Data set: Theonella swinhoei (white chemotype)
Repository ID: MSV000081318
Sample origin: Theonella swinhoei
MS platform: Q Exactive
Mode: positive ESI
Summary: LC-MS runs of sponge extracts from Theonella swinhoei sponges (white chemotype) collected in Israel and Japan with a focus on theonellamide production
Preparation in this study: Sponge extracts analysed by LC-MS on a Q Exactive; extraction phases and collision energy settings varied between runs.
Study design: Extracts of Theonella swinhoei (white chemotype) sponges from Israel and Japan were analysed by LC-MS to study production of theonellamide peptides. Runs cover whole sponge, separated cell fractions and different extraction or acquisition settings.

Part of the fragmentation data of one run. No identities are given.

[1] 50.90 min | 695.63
**over 50%** 278.2838; 413.2658
**15 to 50%** 264.2684; 301.1406; 311.2938; 414.2690; 460.3627; 472.3627; 590.5499; 677.6180; 678.6189; 695.6236
**4 to 15%** 233.1746; 236.1491; 279.2872; 309.2782; 336.3252; 442.3520; 447.2926; 454.3521; 505.3344; 552.5068; 563.3765; 591.5535; 616.5280; 621.4185; 633.6289; 679.4606

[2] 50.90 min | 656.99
**over 50%** 413.2657; 462.1889
**15 to 50%** 283.2627; 291.2163; 389.1603; 389.2494; 390.1664; 414.2689; 430.2166; 447.2921; 463.1931; 464.1886; 497.3835; 505.3336; 563.3755; 621.4175
**4 to 15%** 301.1416; 309.2783; 311.2928; 313.2029; 353.1279; 367.2690; 416.1463; 418.3525; 512.4794; 561.4048; 577.3730; 655.3776

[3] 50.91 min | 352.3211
**over 50%** 57.0707; 69.0706; 71.0863; 81.0705; 95.0860; 109.1015
**15 to 50%** 55.0551; 67.0550; 83.0861; 85.1018; 89.0603; 93.0704; 97.1016; 107.0859; 121.1014; 123.1170; 135.1170; 311.1888
**4 to 15%** 59.0500; 79.0549; 97.0652; 111.1171; 131.0006; 133.1012; 137.1324; 147.1167; 149.1325; 161.1325

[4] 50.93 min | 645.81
**over 50%** 253.1407; 413.2656; 441.2913
**15 to 50%** 233.1741; 254.1441; 301.1407; 347.1763; 414.2688; 591.3969
**4 to 15%** 189.1636; 227.1999; 256.2627; 283.2634; 291.1137; 308.2944; 310.3097; 338.3405; 385.2285; 389.2512; 403.2391; 415.2722; 447.2921; 505.3356; 521.3073; 563.3752; 579.3475; 621.4198; 637.3929

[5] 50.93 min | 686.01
**over 50%** 460.3628
**15 to 50%** 236.1490; 442.3525; 461.3662
**4 to 15%** 237.1522; 443.3551; 462.3690
**up to 4%** 233.1743; 413.2656; 444.3585

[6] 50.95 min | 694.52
**over 50%** 278.2839; 413.2657
**15 to 50%** 233.1745; 264.2684; 301.1405; 311.2939; 414.2690; 460.3626; 472.3627; 551.5030; 590.5501; 677.6180; 678.6205
**4 to 15%** 227.2005; 236.1492; 279.2874; 290.2837; 309.2780; 336.3254; 380.3158; 442.3526; 454.3522; 516.5146; 552.5062; 574.5554; 591.5543; 633.6284; 675.6046

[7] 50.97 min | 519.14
**over 50%** 255.2315; 299.0613; 413.2658
**15 to 50%** 149.0448; 167.0554; 175.1329; 177.1121; 253.0191; 300.0619; 344.9758; 353.1263; 414.2690
**4 to 15%** 149.0234; 149.1324; 157.1223; 227.1999; 233.1731; 235.0082; 256.2350; 301.0587; 301.1406; 313.2039; 335.1160; 345.9759; 357.2081; 359.0287; 369.2679; 517.3757

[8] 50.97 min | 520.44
**over 50%** 255.2315; 299.0613
**15 to 50%** 149.0233; 149.0443; 149.1325; 167.0553; 175.1330; 191.1792; 235.9768; 300.0620; 301.0592; 344.9757; 353.1266; 413.2656; 414.2697
**4 to 15%** 163.1480; 177.1121; 205.1949; 219.2106; 225.0427; 235.0083; 253.0189; 256.2350; 301.1404; 313.2036; 335.1158; 357.2090; 359.0280

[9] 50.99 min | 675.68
**over 50%** 303.3042; 321.3147; 338.3413
**15 to 50%** 233.1745; 278.2835; 290.2838; 304.3070; 339.3445; 340.3567; 393.2975
**4 to 15%** 191.1793; 205.1950; 227.2001; 255.2320; 268.2627; 283.2620; 284.2943; 291.2162; 309.2775; 322.3185; 394.3022; 447.2904; 505.3343; 535.4720; 563.3760; 579.3491; 621.4188; 637.3903

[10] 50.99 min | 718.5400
**over 50%** 227.2001; 233.1745; 338.3425; 413.2655; 621.4160
**15 to 50%** 255.2321; 282.2798; 291.2165; 303.3044; 309.2774; 321.3141; 329.1720; 335.1157; 340.3568; 353.1258; 383.3304; 389.2488; 414.2688; 447.2929; 464.3107; 478.3286; 482.3218; 505.3342; 536.5023; 537.4933; 563.3761; 679.4586; 680.4661

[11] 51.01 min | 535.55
**over 50%** 299.0614; 353.1268
**15 to 50%** 149.1325; 167.0554; 219.2107; 222.9912; 237.2211; 241.0016; 282.2788; 300.0617; 335.1161; 344.9761
**4 to 15%** 149.0448; 153.1273; 163.1481; 167.1430; 175.1331; 191.1795; 239.0948; 253.1411; 257.2470; 268.9585; 281.2950; 336.1198; 354.1302; 359.0284; 415.0364; 457.3497

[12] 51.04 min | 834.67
**over 50%** 309.2784
**15 to 50%** 310.2816
**4 to 15%** 239.0944; 285.0093; 299.0614; 300.0620; 355.0694; 356.0702; 357.0672; 359.0280
**up to 4%** 286.0094; 301.0582; 311.2894; 360.0289; 413.2663

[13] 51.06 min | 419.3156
**over 50%** 71.0863; 149.0233
**15 to 50%** 57.0707; 85.1018
**4 to 15%** 69.0707; 72.0896; 89.0602; 95.0860; 129.0547; 150.0267
**up to 4%** 59.0499; 81.0703; 83.0862; 86.1052; 101.0599; 109.1016; 111.0443; 121.0652; 129.0185; 167.0343; 222.9909

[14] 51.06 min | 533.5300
**over 50%** 219.2107; 335.1161; 353.1268
**15 to 50%** 149.1325; 163.1481; 175.1331; 222.9912; 237.2211; 241.0017; 299.0613; 413.2659; 414.2692
**4 to 15%** 153.1273; 157.1223; 167.1430; 177.1636; 181.1586; 191.1795; 227.2004; 233.1733; 235.9770; 251.0463; 253.1410; 253.9875; 268.9587; 301.1401; 309.1362; 531.3734

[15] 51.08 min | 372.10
**over 50%** 111.0443; 129.0547; 285.0092
**15 to 50%** 147.0650; 286.0095; 287.0068; 355.0694
**4 to 15%** 112.0477; 130.0580; 268.2630; 268.9773; 299.0611; 313.2048; 343.0802; 356.0701; 357.0681
**up to 4%** 167.0555; 266.9987; 269.2659; 269.9787; 270.9757; 288.0073; 300.0611; 303.0194; 331.2143; 358.1039

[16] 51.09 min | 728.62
**over 50%** 233.1745; 311.2572; 393.2979; 413.2657
**15 to 50%** 209.1042; 227.1999; 307.2617; 309.2787; 336.1823; 339.1789; 340.3573; 353.1260; 414.2676; 447.2906; 505.3322; 547.4705; 563.3781; 621.4167; 679.4593
**4 to 15%** 291.2160; 301.1403; 312.2607; 313.2019; 337.1037; 356.2103; 389.2491; 695.4336; 708.6383

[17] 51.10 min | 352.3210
**over 50%** 57.0707; 69.0706; 71.0863; 81.0705; 95.0861; 109.1015
**15 to 50%** 67.0550; 83.0861; 85.1018; 89.0603; 93.0704; 97.1017; 107.0859; 121.1015; 123.1171; 135.1169; 153.0209; 311.1890
**4 to 15%** 55.0551; 111.1172; 119.0858; 131.0003; 133.1014; 137.1326; 149.1325; 161.1324; 217.0366; 293.1783

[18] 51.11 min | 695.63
**over 50%** 278.2839; 413.2658
**15 to 50%** 233.1744; 236.1491; 264.2684; 279.2878; 301.1406; 311.2940; 414.2693; 460.3624; 472.3636; 590.5505; 677.6184; 678.6201; 695.6284
**4 to 15%** 309.2788; 336.3252; 389.2512; 442.3519; 447.2918; 454.3513; 505.3338; 563.3762; 591.5530; 621.4202; 633.6298; 634.6323; 679.4609

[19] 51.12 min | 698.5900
**over 50%** 474.3786; 698.5925
**15 to 50%** 227.2005; 236.1491; 267.2676; 309.2030; 311.2936; 413.2661; 442.3524; 456.3681; 460.3628; 461.3658; 475.3822; 696.5714
**4 to 15%** 233.1745; 262.2526; 278.2838; 279.2874; 301.1409; 307.2631; 309.1292; 413.3251; 414.2688; 447.2932; 472.3629; 505.3337; 563.3760; 678.6218

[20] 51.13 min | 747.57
**over 50%** 233.1744; 311.2572; 353.1272; 413.2660; 495.2920
**15 to 50%** 225.1002; 227.2003; 283.2620; 291.2152; 299.0605; 301.1399; 307.2625; 309.2783; 311.2940; 312.2616; 335.1158; 338.3414; 355.2799; 389.2486; 414.2682; 447.2910; 505.3330; 521.3086; 563.3762; 621.4176; 679.4538; 695.4315; 737.4996

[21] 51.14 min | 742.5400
**over 50%** 311.2578; 413.2657
**15 to 50%** 233.1744; 299.0613; 301.1408; 335.2936; 359.0282; 414.2692; 547.4713
**4 to 15%** 225.0428; 227.2002; 239.0943; 285.0097; 300.0615; 301.0605; 307.2635; 309.2784; 344.9751; 355.0696; 360.0302; 447.2916; 505.3345; 551.5028; 552.5081; 563.3775; 621.4160; 679.4586; 737.4999

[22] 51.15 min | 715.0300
**over 50%** 233.1746; 357.1875; 413.2658; 536.5039
**15 to 50%** 227.2003; 283.2621; 291.2164; 309.2783; 328.1849; 335.1157; 353.1265; 358.1917; 414.2696; 447.2930; 493.1860; 494.1929; 495.1990; 505.3352; 520.3013; 522.2578; 551.2653; 563.3751; 621.4174; 679.4595; 694.6162; 695.6245; 712.6145; 713.5220

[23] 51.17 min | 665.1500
**over 50%** 495.2657
**15 to 50%** 149.0233; 157.1223; 175.1330; 227.2004; 311.2938; 439.2032; 440.2067; 496.2687; 551.3284
**4 to 15%** 233.1744; 283.2624; 309.2785; 313.2025; 321.2094; 339.2200; 353.1276; 359.0281; 383.1406; 389.2508; 413.2659; 447.2928; 497.2724; 505.3346; 523.4725; 552.3307; 563.3760; 621.4183

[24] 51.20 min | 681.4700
**over 50%** 495.2656; 551.3281
**15 to 50%** 233.1745; 413.2657; 439.2032; 496.2688; 552.3321; 607.3907; 679.4560
**4 to 15%** 227.2002; 283.2615; 301.1405; 307.2623; 309.2783; 311.2931; 312.3263; 353.1274; 381.3833; 393.2981; 447.2935; 497.2710; 505.3345; 538.4904; 553.3370; 563.3749; 578.5500; 608.3945; 621.4160

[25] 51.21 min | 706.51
**over 50%** 227.2003; 278.2838
**15 to 50%** 225.0424; 233.1743; 283.2617; 309.2780; 338.3414; 353.1267; 368.3877; 413.2659; 447.2934; 463.2646; 521.3078; 579.3519; 602.5502; 621.4177; 637.3913; 679.4594; 689.6182; 690.6184; 695.4325; 704.4566; 706.5131
**4 to 15%** 313.2021; 335.1167; 505.3345; 563.3747; 603.5536

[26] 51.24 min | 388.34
**over 50%** 111.0444; 129.0547
**15 to 50%** 133.0859; 147.0651; 285.0092
**4 to 15%** 130.0580; 177.1122; 286.0099; 355.0695; 356.0700
**up to 4%** 112.0476; 149.0232; 223.0631; 225.0421; 285.1730; 287.0062; 299.0610; 299.1888; 303.1854; 317.1988; 353.1266; 357.0674

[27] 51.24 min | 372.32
**over 50%** 111.0443; 129.0547; 285.0092
**15 to 50%** 147.0650; 286.0095; 287.0067
**4 to 15%** 112.0477; 130.0580; 268.2630; 268.9773; 299.0610; 313.2042; 343.0802; 355.0692; 356.0692
**up to 4%** 266.9979; 269.2668; 269.9781; 285.1725; 288.0071; 300.0615; 303.0193; 303.1841; 331.2134; 357.0684; 358.1042

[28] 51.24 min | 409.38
**over 50%** 149.0232
**4 to 15%** 149.1323; 150.0265; 167.0338
**up to 4%** 121.1013; 123.1169; 135.1169; 137.1325; 163.1478; 177.1634; 191.1794; 231.2108; 339.2192; 409.3836

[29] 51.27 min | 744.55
**over 50%** 311.2580; 413.2650
**15 to 50%** 227.2002; 233.1743; 299.0620; 300.0623; 301.1399; 312.2599; 335.1152; 353.1255; 359.0284; 414.2678; 547.4729
**4 to 15%** 222.9915; 225.0420; 301.0593; 311.2924; 335.2948; 338.3420; 355.0684; 356.0682; 360.0277; 361.0257; 389.2510; 478.3299; 505.3311; 506.3304; 563.3708

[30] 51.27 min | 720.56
**over 50%** 413.2658; 550.5562
**15 to 50%** 233.1747; 301.1400; 338.3422; 383.3309; 414.2709; 447.2904; 563.3766; 621.4121; 679.4570
**4 to 15%** 227.2001; 255.2312; 283.2626; 291.2168; 307.2623; 309.2769; 313.2027; 329.1713; 335.1155; 353.1263; 381.3001; 389.2502; 393.2969; 441.2953; 464.3100; 505.3321; 695.4344

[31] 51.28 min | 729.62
**over 50%** 393.2965; 413.2654
**15 to 50%** 233.1749; 309.2782; 311.2572; 335.1165; 340.3577; 341.2658; 353.1270; 394.3019; 563.3739; 621.4182; 679.4606; 695.4381
**4 to 15%** 227.1998; 283.2627; 291.2169; 301.1407; 307.2620; 311.2916; 313.2018; 339.1825; 389.2505; 414.2699; 447.2906; 463.2580; 505.3358; 521.3093

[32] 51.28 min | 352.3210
**over 50%** 57.0707; 69.0706; 71.0863; 81.0705; 95.0861; 109.1016
**15 to 50%** 67.0550; 83.0861; 85.1018; 89.0603; 93.0705; 97.1017; 107.0859; 121.1015; 123.1171; 135.1170; 311.1890
**4 to 15%** 55.0551; 111.1172; 131.0004; 133.1014; 137.1324; 149.1326; 153.0208; 161.1323; 199.0267; 217.0370; 293.1780

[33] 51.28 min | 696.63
**over 50%** 460.3629; 474.3785
**15 to 50%** 236.1490; 278.2839; 413.2662; 442.3523; 456.3680
**4 to 15%** 264.2681; 279.2872; 311.2937; 414.2692; 472.3635; 590.5498; 591.5540; 633.6279; 677.6182; 678.6224
**up to 4%** 233.1742; 267.2671; 301.1408; 336.3262; 352.3205; 380.3148; 413.3250; 447.2919; 516.5121; 574.5541; 679.4606

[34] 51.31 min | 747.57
**over 50%** 255.2316
**15 to 50%** 233.1736; 353.1275; 413.2672; 495.2915
**4 to 15%** 222.9908; 225.0992; 256.2336; 279.1575; 283.2629; 307.2626; 309.2782; 311.2596; 312.2616; 335.1147; 338.3391; 360.0263; 389.2519; 414.2685; 447.2926; 463.2697; 521.3076; 564.3780; 621.4129; 679.4573; 695.4304; 723.1454; 737.5006

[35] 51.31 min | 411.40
**over 50%** 301.1405
**15 to 50%** 149.0232; 171.0050; 189.0157
**4 to 15%** 135.1169; 150.0265; 409.1821
**up to 4%** 123.1174; 149.1327; 231.2105; 411.3974

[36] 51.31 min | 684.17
**over 50%** 460.3628
**15 to 50%** 236.1489; 442.3521; 461.3660
**4 to 15%** 443.3558
**up to 4%** 237.1523; 462.3680

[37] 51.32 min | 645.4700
**over 50%** 253.1407; 413.2656; 441.2912
**15 to 50%** 254.1445; 347.1762; 385.2287; 414.2682; 591.3959
**4 to 15%** 227.2007; 233.1740; 283.2626; 291.1129; 301.1407; 308.2957; 389.2493; 403.2378; 406.2579; 447.2915; 621.4177
**up to 4%** 189.1636; 309.2784; 313.2024; 331.2112; 409.2716; 463.2629; 535.3347; 551.3610; 563.3729

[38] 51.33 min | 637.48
**over 50%** 149.0233
**15 to 50%** 167.0339; 171.1015; 175.1329
**4 to 15%** 133.0860; 147.0651; 150.0266; 157.1224; 189.1121; 231.1590; 233.1746; 283.2623; 311.1897; 311.2924; 313.2018; 321.2084; 331.2113; 339.2200; 341.2356; 389.2502; 413.2650; 447.2922; 505.3343; 563.3769; 621.4158; 635.4905
**up to 4%** 309.2787; 383.3301

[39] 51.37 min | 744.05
**over 50%** 413.2658
**15 to 50%** 233.1749; 299.0612; 300.0619; 301.1391; 311.2589; 353.1240; 359.0294; 414.2701
**4 to 15%** 225.0414; 227.2004; 239.0942; 285.0085; 301.0599; 307.2615; 312.2613; 335.1163; 335.2932; 353.3018; 355.0697; 360.0262; 361.0260; 374.3037; 413.2140; 488.3122; 505.3327; 679.4595; 737.5017

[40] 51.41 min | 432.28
**over 50%** 133.0859; 149.0233; 311.2937
**15 to 50%** 177.1123; 209.0833; 312.2975; 313.2042; 328.1787; 329.1765; 347.1887; 353.1274
**4 to 15%** 173.0105; 174.9902; 189.0052; 203.0217; 285.0091; 285.1729; 299.1887; 303.1816; 310.1678; 311.2600; 314.2068; 317.1985; 331.2161; 341.2356; 346.1912; 413.2635; 430.3845

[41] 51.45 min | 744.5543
**over 50%** 184.0733
**15 to 50%** 59.0499
**4 to 15%** 86.0970; 125.0001; 149.0232; 185.0768
**up to 4%** 57.0343; 57.0707; 60.0815; 71.0862; 87.0446; 117.0912

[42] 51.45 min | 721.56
**over 50%** 413.2660
**15 to 50%** 227.2001; 233.1750; 301.1406; 393.2975; 414.2675; 495.2629; 550.5553; 551.5005; 705.6121
**4 to 15%** 255.2313; 278.2830; 283.2636; 307.2610; 309.2778; 313.2043; 329.1725; 353.1267; 383.3305; 441.2965; 464.3130; 478.3263; 505.3324; 551.3322; 551.5662; 563.3782; 621.4166; 679.4574

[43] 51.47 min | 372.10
**over 50%** 111.0443; 129.0547; 285.0092
**15 to 50%** 147.0651; 286.0093; 287.0068; 355.0693
**4 to 15%** 112.0476; 130.0580; 268.2630; 268.9771; 299.0609; 313.2046; 331.2145; 343.0811; 356.0698; 357.0685
**up to 4%** 167.0556; 266.9978; 269.2663; 269.9774; 270.9770; 288.0064; 300.0615; 303.0211; 358.1044; 369.3908; 370.3968

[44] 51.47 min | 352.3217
**over 50%** 57.0707; 69.0706; 71.0862; 81.0704; 95.0860; 109.1014
**15 to 50%** 67.0549; 83.0860; 85.1017; 89.0602; 97.1016; 107.0858; 121.1013; 123.1169; 135.1168; 153.0207; 311.1886
**4 to 15%** 55.0550; 93.0703; 111.1171; 131.0002; 133.1012; 137.1325; 149.1324; 189.0054; 217.0366; 241.0012; 293.1778

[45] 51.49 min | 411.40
**over 50%** 301.1407
**15 to 50%** 149.0233; 171.0052; 189.0158
**4 to 15%** 149.1327; 150.0267; 409.1839
**up to 4%** 121.1017; 123.1174; 135.1169; 163.1483; 411.3955

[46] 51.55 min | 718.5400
**over 50%** 227.2005; 413.2644
**15 to 50%** 233.1743; 255.2316; 283.2623; 301.1396; 309.2774; 313.2024; 329.1718; 338.3405; 353.1255; 389.2484; 414.2691; 447.2910; 464.3112; 478.3301; 496.3362; 505.3350; 537.4894; 551.5015; 563.3734; 621.4151; 633.5067; 679.4568
**4 to 15%** 335.1159; 381.2995; 482.3235; 622.4189

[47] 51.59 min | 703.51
**over 50%** 149.0233; 184.0733; 309.2784; 312.3257
**15 to 50%** 175.1329; 233.1744; 313.3288; 368.3884; 476.3840; 477.3874; 505.3343; 621.4178; 679.4597; 701.6011
**4 to 15%** 150.0266; 157.1223; 167.0341; 187.1116; 236.1490; 393.2972; 413.2657; 447.2932; 462.3689; 475.3821; 563.3762; 579.3493; 637.3922; 700.5975

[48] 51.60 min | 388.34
**over 50%** 111.0444; 129.0547
**15 to 50%** 147.0651; 285.0093; 355.0694
**4 to 15%** 130.0580; 133.0859; 286.0094; 356.0698
**up to 4%** 112.0477; 148.0686; 149.0233; 177.1121; 223.0634; 225.0425; 285.1730; 287.0069; 299.0612; 299.1891; 303.1851; 317.1993; 357.0676

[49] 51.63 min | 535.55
**over 50%** 282.2788; 299.0615; 335.1161; 353.1268
**15 to 50%** 149.1325; 163.1481; 167.0555; 175.1332; 219.2107; 222.9911; 237.2211; 241.0016; 250.2528; 264.2684; 300.0619; 344.9759; 354.1302; 457.3494
**4 to 15%** 149.0448; 153.1273; 239.0945; 255.2317; 278.2840; 281.2949; 313.2041; 336.1197; 359.0281; 415.0367

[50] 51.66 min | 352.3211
**over 50%** 57.0707; 69.0706; 71.0863; 81.0705; 95.0860; 109.1015
**15 to 50%** 67.0550; 83.0861; 85.1018; 89.0603; 93.0704; 97.1016; 107.0859; 121.1014; 123.1170; 135.1168; 153.0207; 311.1889
**4 to 15%** 55.0550; 111.1171; 131.0005; 133.1013; 137.1325; 149.1325; 189.0056; 217.0366; 241.0015; 293.1783

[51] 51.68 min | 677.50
**over 50%** 338.3411; 537.4872
**15 to 50%** 233.1741; 259.2411; 283.2617; 303.3040; 321.3144; 322.3171; 339.3442; 340.3562; 357.2430; 393.2978; 447.2929; 538.4903; 563.3755; 605.3738; 621.4185
**4 to 15%** 264.2683; 278.2851; 282.2780; 292.2993; 304.3073; 341.3608; 389.2504; 505.3342; 535.4727; 549.3145; 661.4382
